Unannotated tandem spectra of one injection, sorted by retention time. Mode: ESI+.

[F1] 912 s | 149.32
<mass>55.0060 92.9825 103.0537 103.9793 105.0866 106.9209 120.9799 121.9995 130.9838</mass>
<abundance>4 50 4 7 6 38 100 13 65</abundance>

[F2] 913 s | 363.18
<mass>235.1552 281.1909 289.0617 299.0728 301.2539 303.1327 317.1245 318.1004 319.1346 327.0384 335.1277 344.2420 345.0383 345.9886</mass>
<abundance>3 3 4 8 3 7 20 3 3 20 4 10 100 8</abundance>

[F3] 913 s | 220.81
<mass>151.0613 161.0602 163.0990 165.0796 175.0067 177.1481 178.0034 179.0486 185.0393 192.1065 193.1806 202.0572 202.9838 204.1024</mass>
<abundance>11 14 9 10 21 11 9 22 7 11 14 39 100 6</abundance>

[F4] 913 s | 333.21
<mass>188.1514 223.0476 245.1102 255.1747 256.9875 269.2134 271.1597 273.1178 287.0606 289.1404 297.0405 305.1971 315.0938 316.0769</mass>
<abundance>2 2 3 2 3 7 3 6 16 7 11 5 100 5</abundance>

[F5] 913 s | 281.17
<mass>180.9953 202.9551 207.1819 217.0432 221.0605 223.1797 235.0618 237.1136 239.0651 245.0813 249.1789 251.2368 253.1014 263.0168</mass>
<abundance>3 4 3 4 10 5 22 6 7 13 4 3 10 100</abundance>

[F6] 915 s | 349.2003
<mass>267.2379 271.2021 285.1077 286.9417 289.0612 303.0511 304.1546 305.1634 307.0627 313.1410 317.1193 321.1041 331.0937 331.8180</mass>
<abundance>4 3 9 3 8 18 6 4 3 18 3 5 100 10</abundance>

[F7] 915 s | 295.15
<mass>147.0079 217.2296 221.0365 235.1352 237.2132 238.9903 248.9922 251.0465 253.0594 259.1888 263.0080 276.2079 277.0714 278.1665</mass>
<abundance>17 4 5 14 4 5 19 7 6 14 5 5 100 5</abundance>

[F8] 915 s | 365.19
<mass>248.9951 287.1800 300.9249 305.0618 319.1412 320.1775 322.1385 329.1848 333.1128 335.1673 337.1158 346.0266 347.0367 348.0571</mass>
<abundance>3 3 8 3 13 3 2 15 3 2 4 5 100 11</abundance>

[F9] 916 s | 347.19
<mass>174.0918 269.0985 273.0074 283.1206 285.1452 287.0016 301.1659 302.1807 303.2110 305.2091 311.0721 319.0431 329.1012 330.1295</mass>
<abundance>5 4 5 5 4 8 18 4 6 3 21 6 100 8</abundance>

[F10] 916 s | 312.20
<mass>235.1647 237.0983 241.1443 248.1263 252.2076 266.0738 266.9432 268.1530 276.2439 277.1938 280.1619 284.1343 294.0220 295.1177</mass>
<abundance>5 5 7 6 12 9 19 7 9 11 7 9 100 44</abundance>

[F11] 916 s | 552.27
<mass>344.8860 430.4396 430.9936 489.1357 498.4620 506.1074 507.1597 508.2617 516.2026 517.1581 520.0123 533.2626 534.1826 534.9903</mass>
<abundance>23 15 11 12 9 13 10 16 26 39 8 54 100 96</abundance>

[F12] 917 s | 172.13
<mass>87.8842 88.9507 89.9626 111.9841 128.1277 130.0063 144.0010 153.8647</mass>
<abundance>100 8 4 2 10 100 4 10</abundance>

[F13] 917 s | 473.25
<mass>309.1285 328.3182 345.1396 391.0233 408.9848 411.1060 427.0887 428.1751 429.0327 437.0560 440.8133 454.3317 455.1713 456.0866</mass>
<abundance>5 5 4 6 7 7 12 5 4 22 5 16 100 14</abundance>

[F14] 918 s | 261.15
<mass>173.0820 186.9332 190.9986 197.0735 201.0573 202.9875 205.0498 215.1015 217.1475 219.0183 225.0532 233.1051 243.0740 244.0720</mass>
<abundance>4 8 5 6 15 6 7 22 8 15 7 12 100 4</abundance>

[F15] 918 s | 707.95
<mass>581.2904 586.0156 627.6812 644.2210 645.1114 646.0094 653.2219 662.1177 663.3168 671.3060 671.8993 673.4307 689.1813 690.1168</mass>
<abundance>8 5 9 5 10 7 6 8 9 12 5 6 100 69</abundance>

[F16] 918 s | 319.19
<mass>205.0303 231.0496 245.0865 255.1403 257.0366 259.1187 273.0221 275.0045 276.9857 283.0985 289.1540 291.0579 301.1459 302.0105</mass>
<abundance>4 4 6 5 6 7 19 7 4 14 5 4 100 3</abundance>

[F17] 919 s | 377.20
<mass>249.1205 303.2157 313.0083 315.0162 317.0890 323.2202 331.1609 333.1041 341.0932 344.8445 349.0781 358.1472 359.0185 360.0165</mass>
<abundance>4 4 7 6 5 4 19 6 21 5 4 13 100 13</abundance>

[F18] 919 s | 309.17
<mass>212.9723 221.1449 245.1746 247.1696 249.1643 263.1226 265.1958 266.9742 273.1397 277.0494 281.1096 290.1910 291.0618 291.9810</mass>
<abundance>4 4 5 5 6 15 6 3 17 5 7 7 100 8</abundance>

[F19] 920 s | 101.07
<mass>58.9622 59.9003 73.0924 82.8841</mass>
<abundance>62 100 3 11</abundance>

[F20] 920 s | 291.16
<mass>163.1194 203.0453 217.0973 227.0413 229.0402 231.1394 233.0797 245.1402 247.0551 248.1606 249.0427 255.1111 263.0723 273.1411</mass>
<abundance>3 3 4 4 3 8 5 12 6 3 5 11 15 100</abundance>

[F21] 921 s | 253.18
<mass>143.0394 164.9961 183.0240 189.1252 193.0642 197.1181 203.2097 207.0835 211.1380 217.0405 221.0715 225.1510 235.1286 236.0031</mass>
<abundance>3 3 3 4 6 8 3 15 4 9 5 9 100 7</abundance>

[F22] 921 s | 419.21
<mass>291.2003 331.0152 339.2686 345.2253 347.2353 355.1319 357.1650 373.2067 374.3344 375.1591 383.0998 400.1277 401.0573 401.7925</mass>
<abundance>8 5 7 5 7 10 5 19 5 13 28 6 100 9</abundance>

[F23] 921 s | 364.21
<mass>168.0271 179.0500 282.9776 300.3311 301.2206 318.2415 319.0131 320.3336 327.3011 328.1009 329.1850 345.2802 346.1404 347.1124</mass>
<abundance>9 26 8 8 7 8 18 5 6 11 11 29 100 70</abundance>

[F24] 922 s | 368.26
<mass>286.0948 304.1193 305.0764 306.1943 308.0203 322.1081 323.1678 324.2026 332.1039 333.0819 336.2571 340.1262 350.1103 351.0423</mass>
<abundance>2 2 9 2 4 4 21 2 7 22 3 3 38 100</abundance>

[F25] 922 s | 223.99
<mass>121.0055 139.1496 148.9831 163.9616 164.9241 166.9529 177.1323 178.2020 182.9341 192.1551 194.9896 196.1857 205.1273 205.9512</mass>
<abundance>10 16 12 12 37 16 29 13 14 12 15 14 100 62</abundance>

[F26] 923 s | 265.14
<mass>186.8995 191.0797 201.1977 203.1101 204.9619 207.2048 209.1297 219.0886 221.1129 223.0301 229.2038 237.0025 247.1190 250.1783</mass>
<abundance>4 5 4 6 13 6 5 24 6 5 13 12 100 7</abundance>

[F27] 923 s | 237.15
<mass>137.1204 149.0498 153.1494 159.0648 173.1165 177.1131 178.9501 179.9969 180.8978 191.1574 195.0467 201.1072 209.1656 219.1129</mass>
<abundance>5 6 3 4 4 7 4 3 3 17 7 5 4 100</abundance>

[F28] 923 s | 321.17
<mass>233.1231 239.1373 247.1697 257.2027 259.2211 261.0561 267.0439 275.0674 277.1071 285.0874 289.2474 293.1475 303.0590 303.9881</mass>
<abundance>4 3 7 10 6 11 4 17 5 18 4 8 100 4</abundance>

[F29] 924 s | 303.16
<mass>201.1688 219.1586 223.0013 229.0260 243.0985 245.2151 257.0821 259.1766 261.0125 267.0623 271.2804 275.1718 284.1504 285.0914</mass>
<abundance>4 6 3 3 6 8 51 5 3 15 5 4 3 100</abundance>

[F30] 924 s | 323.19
<mass>235.0835 245.0950 259.2113 263.1102 265.2021 267.0883 277.0498 279.0502 280.9770 287.0471 291.0906 295.1847 305.0684 306.1892</mass>
<abundance>9 8 4 33 4 5 31 3 4 18 6 22 100 7</abundance>

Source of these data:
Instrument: 7T LTQ FT Ultra, Thermo Fisher Scientific
Sample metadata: run type: pooled QC; method: reverse phase LC, positive ESI, FT-ICR
Dataset: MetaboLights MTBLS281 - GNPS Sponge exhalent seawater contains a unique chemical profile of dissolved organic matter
